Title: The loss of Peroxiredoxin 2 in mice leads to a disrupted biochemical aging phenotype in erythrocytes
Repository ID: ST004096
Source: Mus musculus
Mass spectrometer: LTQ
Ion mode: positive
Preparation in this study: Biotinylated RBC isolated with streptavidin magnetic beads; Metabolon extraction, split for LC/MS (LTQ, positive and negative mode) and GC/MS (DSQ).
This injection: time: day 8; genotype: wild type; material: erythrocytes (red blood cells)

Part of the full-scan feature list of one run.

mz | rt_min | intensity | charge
819.5 | 6.02 | 1.2e5 | -
411.5 | 6.02 | 4.0e6 | -
410.4 | 6.02 | 8.2e5 | -
785.5 | 6.02 | 3.7e5 | 1
408.2 | 6.02 | 1.7e5 | -
838.4 | 6.02 | 1.1e5 | 1
412.9 | 6.03 | 5.5e5 | 1
784.5 | 6.03 | 2.8e5 | -
453.3 | 6.03 | 2.4e5 | -
495.7 | 6.03 | 2.0e5 | 1
417.3 | 6.04 | 1.2e6 | 1
826.4 | 6.04 | 5.6e5 | 1
360.3 | 6.04 | 8.8e4 | -
411.0 | 6.04 | 1.2e6 | -
160.9 | 6.04 | 1.6e5 | -
829.0 | 6.06 | 1.1e5 | -
829.7 | 6.07 | 1.0e5 | 1
742.4 | 6.07 | 9.8e4 | 1
208.7 | 6.09 | 1.9e5 | -
391.1 | 6.09 | 1.7e5 | -
177.0 | 6.10 | 3.1e5 | -
359.3 | 6.10 | 2.6e5 | -
820.1 | 6.10 | 1.4e5 | 1
826.1 | 6.10 | 1.0e5 | -
409.0 | 6.10 | 6.8e5 | 1
826.9 | 6.10 | 2.7e5 | 1
824.7 | 6.10 | 1.6e5 | -
818.6 | 6.10 | 1.1e5 | -
431.3 | 6.10 | 1.1e5 | -
174.9 | 6.11 | 4.8e5 | -
204.7 | 6.11 | 4.7e5 | -
208.0 | 6.11 | 1.0e5 | -
172.9 | 6.12 | 8.7e5 | -
738.3 | 6.12 | 1.1e5 | 1
206.7 | 6.13 | 2.7e5 | -
176.0 | 6.13 | 1.2e5 | -
174.3 | 6.13 | 1.3e5 | -
788.4 | 6.15 | 7.5e5 | 1
804.8 | 6.16 | 2.4e5 | -
483.9 | 6.16 | 2.2e5 | 1
826.9 | 6.17 | 2.2e5 | -
810.0 | 6.17 | 1.6e5 | -
824.1 | 6.17 | 1.1e5 | -
807.0 | 6.17 | 1.0e5 | -
186.4 | 6.18 | 9.8e4 | -
180.7 | 6.19 | 1.4e6 | -
102.2 | 6.19 | 4.6e5 | -
394.5 | 6.19 | 3.0e5 | -
787.8 | 6.19 | 1.4e5 | -
411.7 | 6.19 | 3.1e5 | 1
825.9 | 6.19 | 2.5e5 | -
827.7 | 6.19 | 1.6e5 | -
426.2 | 6.19 | 1.4e5 | -
824.9 | 6.19 | 1.0e5 | -
786.5 | 6.19 | 9.6e4 | -
302.5 | 6.19 | 9.5e4 | -
784.5 | 6.20 | 9.8e4 | -
148.9 | 6.21 | 6.9e5 | -
194.8 | 6.21 | 4.5e5 | -
833.5 | 6.21 | 9.6e4 | -
666.3 | 6.22 | 9.9e4 | -
812.3 | 6.23 | 2.4e5 | -
826.5 | 6.23 | 1.4e5 | 1
410.8 | 6.23 | 9.5e4 | -
423.0 | 6.24 | 4.0e5 | 1
422.3 | 6.24 | 1.2e5 | -
435.1 | 6.25 | 3.3e5 | 1
829.3 | 6.25 | 3.1e5 | 1
854.8 | 6.25 | 1.8e5 | 1
828.4 | 6.25 | 1.5e5 | -
434.1 | 6.25 | 1.3e5 | -
856.6 | 6.25 | 1.1e5 | -
162.9 | 6.25 | 1.1e5 | -
834.5 | 6.25 | 9.1e4 | -
419.0 | 6.25 | 1.4e6 | 1
853.4 | 6.25 | 3.7e5 | 1
180.1 | 6.25 | 2.9e5 | -
434.7 | 6.25 | 2.5e5 | -
852.5 | 6.25 | 2.1e5 | -
828.7 | 6.25 | 1.9e5 | -
857.5 | 6.25 | 1.8e5 | 1
425.4 | 6.25 | 1.4e5 | -
206.1 | 6.25 | 1.3e5 | -
441.3 | 6.25 | 1.1e5 | 1
433.5 | 6.25 | 1.1e5 | -
186.9 | 6.25 | 9.9e4 | -
435.6 | 6.26 | 3.4e5 | 1
811.6 | 6.26 | 2.0e5 | -
204.1 | 6.26 | 1.5e5 | -
196.8 | 6.27 | 2.9e5 | -
764.3 | 6.27 | 2.4e5 | 1
612.1 | 6.27 | 1.9e5 | 1
411.3 | 6.27 | 1.8e5 | -
101.2 | 6.27 | 1.0e5 | -
164.9 | 6.28 | 4.7e5 | -
198.8 | 6.28 | 3.7e5 | -
166.1 | 6.28 | 1.0e5 | -
805.2 | 6.29 | 1.9e5 | -
200.8 | 6.29 | 1.5e5 | -
410.7 | 6.29 | 1.2e5 | -
174.1 | 6.29 | 9.2e4 | -
167.0 | 6.30 | 1.8e5 | -
246.1 | 6.31 | 8.8e4 | -
205.0 | 6.32 | 1.4e5 | -
336.8 | 6.32 | 1.2e5 | -
185.1 | 6.32 | 8.8e4 | -
324.3 | 6.33 | 1.3e5 | -
195.2 | 6.34 | 1.6e5 | -
198.0 | 6.34 | 1.5e5 | -
151.1 | 6.38 | 2.2e5 | -
124.1 | 6.38 | 9.3e4 | -
152.1 | 6.39 | 1.1e5 | -
182.0 | 6.39 | 9.8e4 | -
195.8 | 6.39 | 1.1e6 | -
135.1 | 6.39 | 1.7e5 | -
394.4 | 6.41 | 9.1e4 | -
164.0 | 6.42 | 2.2e5 | -
127.1 | 6.53 | 1.1e5 | 1
209.8 | 6.57 | 1.7e5 | -
195.2 | 6.64 | 1.4e5 | -
